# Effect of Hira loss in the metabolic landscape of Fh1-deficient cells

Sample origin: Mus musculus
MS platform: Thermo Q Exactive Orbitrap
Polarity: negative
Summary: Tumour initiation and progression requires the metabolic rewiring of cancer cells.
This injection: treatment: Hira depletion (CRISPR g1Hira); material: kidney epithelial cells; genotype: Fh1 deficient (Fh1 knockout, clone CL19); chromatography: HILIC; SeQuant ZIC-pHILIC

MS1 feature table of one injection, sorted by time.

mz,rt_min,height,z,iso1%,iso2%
294.180,5.69,1.2e5,-,-,-
203.057,5.69,1.2e5,-,-,-
312.973,5.71,1.5e5,-,-,-
167.054,5.71,9.8e4,-,-,-
298.088,5.73,1.6e5,-,-,-
261.114,5.73,9.9e4,-,-,-
166.047,5.73,8.1e4,-,-,-
87.045,5.75,9.5e5,-,-,-
105.936,5.75,1.9e5,-,-,-
240.144,5.77,1.5e5,-,-,-
144.030,5.79,1.8e5,-,-,-
166.062,5.84,9.7e4,-,-,-
125.900,5.86,1.2e5,-,-,-
242.081,5.86,1.1e5,-,-,-
171.078,5.88,1.5e5,-,-,-
321.167,5.90,1.9e5,-,-,-
421.170,5.90,8.7e4,-,-,-
255.035,5.92,1.9e5,-,-,-
187.061,5.94,3.4e5,-,-,-
311.116,5.94,3.3e5,-,-,-
333.013,5.94,3.2e5,-,-,-
332.017,5.94,9.1e4,-,-,-
362.150,5.94,8.9e4,-,-,-
310.120,5.94,7.9e4,-,-,-
214.057,5.96,1.2e5,-,-,-
110.000,5.96,1.2e5,-,-,-
184.109,5.96,1.0e5,-,-,-
80.917,5.98,5.1e5,-,-,-
78.919,5.98,4.8e5,-,-,-
216.100,6.00,1.0e5,-,-,-
288.022,6.02,1.2e5,-,-,-
266.125,6.02,1.1e5,-,-,-
93.035,6.04,1.1e6,-,-,-
219.165,6.04,8.1e4,-,-,-
79.956,6.06,1.0e5,-,-,-
325.145,6.06,8.3e4,-,-,-
103.999,6.08,7.4e5,-,-,-
142.917,6.08,5.4e5,-,-,-
232.986,6.08,4.2e5,-,-,-
137.987,6.08,8.5e4,-,-,-
